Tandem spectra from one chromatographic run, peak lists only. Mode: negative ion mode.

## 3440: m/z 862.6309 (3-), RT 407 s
{"ms2": [[218.692, 1.000]]}

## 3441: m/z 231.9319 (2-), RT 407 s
{"ms2": [[99.925, 0.933], [100.933, 0.396], [115.920, 0.578], [116.928, 0.389], [127.869, 1.000], [129.936, 0.251], [142.944, 0.315], [143.951, 0.532], [144.923, 0.269], [159.859, 0.253], [175.941, 0.943], [181.898, 0.214], [186.934, 0.436], [187.942, 0.544]]}

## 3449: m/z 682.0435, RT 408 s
{"ms2": [[60.925, 0.067], [60.928, 0.050], [91.124, 0.044], [92.995, 0.045], [143.011, 0.205], [178.091, 0.043], [213.015, 0.367], [239.011, 0.041], [301.705, 0.089], [453.034, 1.000], [583.748, 0.051], [650.051, 0.112], [682.044, 0.435]]}

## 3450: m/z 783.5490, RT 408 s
{"ms2": [[60.927, 0.206], [230.206, 0.097], [269.249, 1.000], [362.324, 0.087], [513.293, 0.107], [659.923, 0.091], [701.801, 0.176], [713.072, 0.110], [783.548, 0.447]]}

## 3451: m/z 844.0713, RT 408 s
{"ms2": [[67.043, 0.171], [104.983, 0.188], [219.020, 1.000], [319.861, 0.200], [423.041, 0.230]]}

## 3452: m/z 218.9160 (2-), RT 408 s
{"ms2": [[129.867, 0.174], [158.892, 0.111], [160.842, 1.000], [170.987, 0.113], [174.989, 0.441], [175.037, 0.092], [178.992, 0.131], [190.992, 0.119], [198.981, 0.191], [198.999, 0.165], [201.835, 0.298], [201.879, 0.101], [202.888, 0.094], [215.568, 0.487]]}

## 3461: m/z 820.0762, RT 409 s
{"ms2": [[57.074, 0.149], [275.203, 0.247], [276.207, 0.200], [280.920, 0.179], [574.076, 0.221], [820.074, 1.000]]}

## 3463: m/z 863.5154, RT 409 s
{"ms2": [[60.931, 0.597], [60.934, 0.345], [213.014, 0.612], [396.918, 0.263], [435.233, 0.266], [650.039, 0.279], [711.031, 1.000], [711.159, 0.390]]}

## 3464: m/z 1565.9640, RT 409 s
{"ms2": [[121.391, 0.255], [128.821, 0.227], [178.191, 0.245], [268.625, 0.251], [366.283, 0.265], [709.615, 1.000]]}

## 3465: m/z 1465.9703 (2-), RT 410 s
{"ms2": [[104.582, 0.537], [115.254, 0.555], [131.219, 0.674], [202.427, 0.594], [256.840, 0.618], [399.468, 0.602], [709.539, 0.987], [709.684, 1.000]]}

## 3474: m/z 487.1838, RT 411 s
{"ms2": [[73.040, 0.668], [85.040, 0.052], [173.058, 0.076], [218.170, 0.187], [259.107, 1.000], [406.993, 0.042], [487.184, 0.674]]}

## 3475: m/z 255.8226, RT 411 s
{"ms2": [[219.845, 1.000]]}

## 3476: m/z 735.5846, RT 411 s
{"ms2": [[53.888, 0.210], [60.583, 0.300], [63.843, 0.185], [72.549, 0.212], [175.353, 0.219], [207.743, 0.228], [218.770, 1.000], [606.077, 0.214]]}

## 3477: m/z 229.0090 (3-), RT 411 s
{"ms2": [[80.916, 0.292], [99.925, 0.023], [100.925, 0.027], [125.872, 0.091], [157.863, 0.027], [181.897, 0.055], [182.828, 0.018], [186.873, 0.021], [188.997, 0.028], [204.884, 0.026], [209.004, 0.040], [218.752, 0.042], [229.010, 1.000], [246.932, 0.026]]}

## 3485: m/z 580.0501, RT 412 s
{"ms2": [[60.927, 0.012], [61.981, 0.008], [215.149, 0.016], [215.182, 0.071], [215.215, 0.015], [238.029, 0.008], [342.998, 0.008], [367.035, 0.093], [491.051, 0.017], [540.034, 0.008], [559.040, 0.013], [560.041, 0.013], [580.050, 1.000]]}

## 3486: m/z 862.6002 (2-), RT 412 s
{"ms2": [[60.080, 0.238], [60.333, 0.246], [60.574, 0.398], [94.933, 0.277], [113.966, 0.276], [213.014, 0.516], [219.114, 1.000], [246.996, 0.271]]}

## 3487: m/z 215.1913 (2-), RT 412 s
{"ms2": [[125.872, 1.000], [126.880, 0.074], [157.863, 0.274], [166.992, 0.070], [182.859, 0.098], [194.988, 0.122], [219.122, 0.049]]}

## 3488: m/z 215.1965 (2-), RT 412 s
{"ms2": [[125.872, 1.000], [126.881, 0.056], [157.862, 0.301], [166.992, 0.074], [182.860, 0.089], [194.988, 0.096], [219.118, 0.056]]}

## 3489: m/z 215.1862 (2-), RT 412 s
{"ms2": [[122.893, 0.050], [125.872, 1.000], [126.880, 0.074], [157.863, 0.251], [166.992, 0.070], [182.859, 0.094], [194.987, 0.106]]}

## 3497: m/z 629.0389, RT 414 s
{"ms2": [[60.928, 0.029], [67.920, 0.016], [452.024, 0.018], [490.251, 0.016], [506.615, 0.017], [521.026, 0.017], [629.039, 1.000]]}

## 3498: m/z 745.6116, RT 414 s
{"ms2": [[59.998, 0.205], [189.092, 0.201], [219.123, 1.000], [570.580, 0.274]]}

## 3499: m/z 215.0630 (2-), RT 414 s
{"ms2": [[122.894, 0.049], [125.872, 1.000], [126.880, 0.074], [157.862, 0.279], [166.992, 0.097], [170.871, 0.051], [182.859, 0.112], [194.988, 0.170], [219.125, 0.079]]}

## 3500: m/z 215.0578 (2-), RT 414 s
{"ms2": [[122.894, 0.061], [125.872, 1.000], [126.880, 0.092], [157.863, 0.269], [166.993, 0.085], [182.860, 0.122], [186.897, 0.046], [194.987, 0.139]]}

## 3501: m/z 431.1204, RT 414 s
{"ms2": [[143.050, 0.053], [160.842, 0.116], [162.839, 0.060], [171.056, 0.062], [173.058, 0.403], [187.098, 0.043], [199.038, 0.733], [215.963, 0.153], [215.989, 0.177], [231.012, 0.082], [231.075, 1.000], [390.988, 0.087], [411.003, 0.123], [431.118, 0.181]]}

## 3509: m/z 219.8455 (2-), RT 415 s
{"ms2": [[129.867, 0.018], [159.894, 0.009], [160.842, 0.089], [184.876, 0.013], [201.835, 0.013], [201.880, 0.010], [202.887, 0.017], [215.400, 0.019], [219.845, 1.000]]}

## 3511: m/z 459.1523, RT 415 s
{"ms2": [[162.838, 0.099], [216.104, 0.156], [245.091, 1.000], [459.153, 0.258]]}

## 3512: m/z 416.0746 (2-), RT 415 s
{"ms2": [[160.842, 1.000], [162.839, 0.059], [219.340, 0.051], [416.080, 0.325]]}

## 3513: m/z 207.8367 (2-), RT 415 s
{"ms2": [[125.872, 0.574], [127.869, 1.000], [157.862, 0.126], [159.860, 0.264], [162.839, 0.434], [163.846, 0.430], [207.838, 0.043]]}

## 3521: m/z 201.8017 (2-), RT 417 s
{"ms2": [[141.868, 0.045], [159.893, 0.157], [164.836, 1.000], [166.833, 0.300], [201.802, 0.816], [219.846, 0.107]]}

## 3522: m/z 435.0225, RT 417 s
{"ms2": [[80.876, 0.005], [151.026, 0.006], [151.066, 0.006], [164.837, 0.008], [218.948, 0.026], [306.999, 0.007], [327.005, 0.029], [347.011, 0.020], [354.985, 0.005], [367.019, 0.012], [374.987, 0.011], [395.008, 0.007], [415.023, 0.029], [435.023, 1.000]]}

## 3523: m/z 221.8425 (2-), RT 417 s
{"ms2": [[161.894, 0.007], [162.839, 0.139], [176.837, 0.020], [186.873, 0.007], [201.879, 0.006], [202.887, 0.007], [203.831, 0.024], [203.876, 0.007], [204.883, 0.010], [219.846, 0.006], [221.842, 1.000]]}

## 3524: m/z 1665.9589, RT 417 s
{"ms2": [[115.683, 0.150], [153.786, 0.164], [176.749, 0.146], [215.862, 1.000], [215.889, 0.662], [222.229, 0.137], [230.239, 0.135], [303.134, 0.159], [1408.879, 0.181]]}

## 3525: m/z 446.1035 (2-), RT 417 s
{"ms2": [[60.754, 0.041], [160.841, 0.046], [162.839, 1.000], [164.835, 0.069], [215.857, 0.201], [446.104, 0.339]]}

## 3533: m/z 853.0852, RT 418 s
{"ms2": [[213.015, 0.173], [216.096, 1.000], [457.753, 0.147], [853.079, 0.477]]}

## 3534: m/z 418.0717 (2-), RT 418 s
{"ms2": [[60.927, 0.041], [160.842, 0.076], [162.839, 1.000], [216.086, 0.139], [301.710, 0.048], [418.077, 0.297]]}

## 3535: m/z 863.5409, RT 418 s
{"ms2": [[60.921, 0.504], [60.925, 0.913], [213.014, 1.000], [219.166, 0.441], [225.273, 0.380], [530.399, 0.457], [566.914, 0.400], [701.921, 0.585]]}

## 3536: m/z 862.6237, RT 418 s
{"ms2": [[63.061, 0.127], [210.940, 0.140], [213.015, 0.313], [215.870, 0.503], [215.897, 1.000], [216.995, 0.159], [340.707, 0.142], [489.056, 0.151]]}

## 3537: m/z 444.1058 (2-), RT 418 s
{"ms2": [[60.752, 0.059], [160.842, 1.000], [162.839, 0.198], [215.866, 0.133], [215.892, 0.074], [444.107, 0.451]]}

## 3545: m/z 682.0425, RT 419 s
{"ms2": [[60.926, 0.081], [143.011, 0.194], [213.014, 0.371], [215.844, 0.041], [229.010, 0.070], [239.011, 0.054], [453.034, 1.000], [650.059, 0.089], [682.043, 0.414]]}

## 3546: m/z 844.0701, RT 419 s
{"ms2": [[169.185, 0.608], [255.233, 0.553], [340.902, 0.599], [487.676, 0.529], [578.282, 0.544], [716.462, 0.589], [844.066, 1.000]]}

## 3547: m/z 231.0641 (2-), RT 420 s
{"ms2": [[99.925, 0.143], [115.920, 0.111], [127.870, 0.175], [143.951, 0.094], [159.042, 0.432], [167.067, 0.262], [175.941, 0.176], [184.950, 0.291], [186.933, 0.068], [187.074, 0.082], [187.942, 0.105], [190.992, 0.117], [210.999, 0.156], [231.064, 1.000]]}

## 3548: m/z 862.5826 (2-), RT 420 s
{"ms2": [[60.606, 0.254], [66.081, 0.185], [82.620, 0.222], [85.632, 0.198], [97.628, 0.194], [149.381, 0.256], [213.015, 0.390], [218.087, 1.000], [301.796, 0.194], [740.415, 0.279]]}

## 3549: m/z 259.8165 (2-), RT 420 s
{"ms2": [[218.085, 0.052], [221.842, 1.000], [223.839, 0.627]]}

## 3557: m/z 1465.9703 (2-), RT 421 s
{"ms2": [[138.401, 0.315], [221.863, 0.397], [294.444, 0.300], [301.711, 1.000], [388.296, 0.335], [533.861, 0.336], [710.672, 0.677], [710.817, 0.698], [1069.529, 0.382], [1305.955, 0.385]]}

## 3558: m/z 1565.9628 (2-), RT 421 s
{"ms2": [[113.137, 0.212], [129.714, 0.226], [139.622, 0.224], [165.030, 0.224], [219.026, 1.000], [225.091, 0.219], [311.049, 0.228], [572.682, 0.219], [769.965, 0.227], [1305.951, 0.366]]}

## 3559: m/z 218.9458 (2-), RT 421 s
{"ms2": [[60.927, 0.081], [127.869, 0.089], [129.867, 0.181], [132.990, 0.078], [160.842, 1.000], [170.986, 0.115], [174.990, 0.363], [178.993, 0.153], [184.876, 0.100], [190.992, 0.097], [198.982, 0.180], [198.999, 0.167], [201.835, 0.276], [202.887, 0.090]]}

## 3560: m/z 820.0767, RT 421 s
{"ms2": [[59.091, 0.130], [152.983, 0.146], [211.929, 0.144], [466.348, 0.142], [573.812, 0.162], [820.075, 1.000]]}

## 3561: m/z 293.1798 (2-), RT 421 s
{"ms2": [[96.959, 0.492], [164.835, 0.021], [217.497, 0.050], [233.002, 0.021], [252.990, 0.043], [272.996, 0.042], [293.180, 1.000]]}

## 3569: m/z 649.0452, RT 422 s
{"ms2": [[213.015, 0.024], [218.165, 0.072], [275.154, 0.015], [315.390, 0.016], [327.008, 0.016], [347.013, 0.015], [367.018, 0.017], [387.025, 0.024], [434.029, 0.017], [435.024, 0.232], [521.025, 0.027], [580.051, 0.024], [629.035, 0.039], [649.045, 1.000]]}

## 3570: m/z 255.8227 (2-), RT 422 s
{"ms2": [[219.845, 1.000]]}

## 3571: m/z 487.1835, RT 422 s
{"ms2": [[60.928, 0.093], [73.040, 0.741], [85.040, 0.076], [160.841, 0.040], [173.058, 0.098], [259.107, 1.000], [301.710, 0.059], [323.246, 0.042], [386.994, 0.048], [487.183, 0.675]]}

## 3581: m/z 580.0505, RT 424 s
{"ms2": [[55.029, 0.008], [60.925, 0.012], [60.928, 0.017], [81.110, 0.009], [162.027, 0.008], [328.808, 0.009], [367.035, 0.097], [491.050, 0.014], [559.031, 0.014], [560.044, 0.021], [580.050, 1.000]]}

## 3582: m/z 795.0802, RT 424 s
{"ms2": [[121.145, 0.310], [213.014, 0.456], [219.108, 0.898], [219.132, 0.534], [249.187, 0.688], [277.219, 0.766], [281.251, 0.381], [428.902, 0.393], [769.029, 0.341], [795.081, 1.000]]}

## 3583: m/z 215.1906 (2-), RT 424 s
{"ms2": [[125.872, 1.000], [126.880, 0.066], [128.995, 0.041], [157.862, 0.300], [166.993, 0.073], [170.871, 0.047], [182.858, 0.121], [194.987, 0.120], [219.111, 0.042]]}

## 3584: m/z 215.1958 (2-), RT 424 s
{"ms2": [[122.894, 0.043], [125.872, 1.000], [126.880, 0.076], [157.863, 0.270], [166.992, 0.083], [170.871, 0.042], [182.859, 0.089], [194.988, 0.114], [218.135, 0.068]]}

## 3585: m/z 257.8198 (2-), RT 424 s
{"ms2": [[219.845, 0.482], [221.842, 1.000]]}

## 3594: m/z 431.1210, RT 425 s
{"ms2": [[143.050, 0.056], [160.841, 0.059], [162.839, 0.045], [171.056, 0.084], [173.058, 0.458], [199.037, 0.669], [219.131, 0.127], [231.010, 0.077], [231.075, 1.000], [370.990, 0.042], [390.992, 0.145], [411.004, 0.131], [431.119, 0.158]]}

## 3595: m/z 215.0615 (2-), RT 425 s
{"ms2": [[122.894, 0.048], [125.872, 1.000], [126.881, 0.076], [128.995, 0.057], [157.863, 0.265], [166.992, 0.115], [170.871, 0.056], [182.860, 0.160], [194.987, 0.183], [197.119, 0.044], [219.126, 0.069]]}

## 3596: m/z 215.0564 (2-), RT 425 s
{"ms2": [[122.893, 0.046], [125.872, 1.000], [126.881, 0.068], [128.995, 0.046], [157.862, 0.282], [166.992, 0.097], [182.860, 0.132], [194.988, 0.164]]}

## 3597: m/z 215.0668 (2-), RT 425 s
{"ms2": [[122.894, 0.055], [125.872, 1.000], [126.881, 0.058], [157.863, 0.274], [166.992, 0.094], [182.860, 0.099], [194.988, 0.129], [219.108, 0.051]]}

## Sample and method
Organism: Danio rerio
Instrument: Thermo Q Exactive HF-X Orbitrap
Material: muscle
Time: 4 weeks
Method: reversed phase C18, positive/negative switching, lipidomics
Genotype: tango2 mutant
This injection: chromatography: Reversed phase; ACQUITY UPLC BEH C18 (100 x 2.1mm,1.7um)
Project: Lipidomics of Tango2 Deficient and Wildtype Zebrafish Muscle Tissue
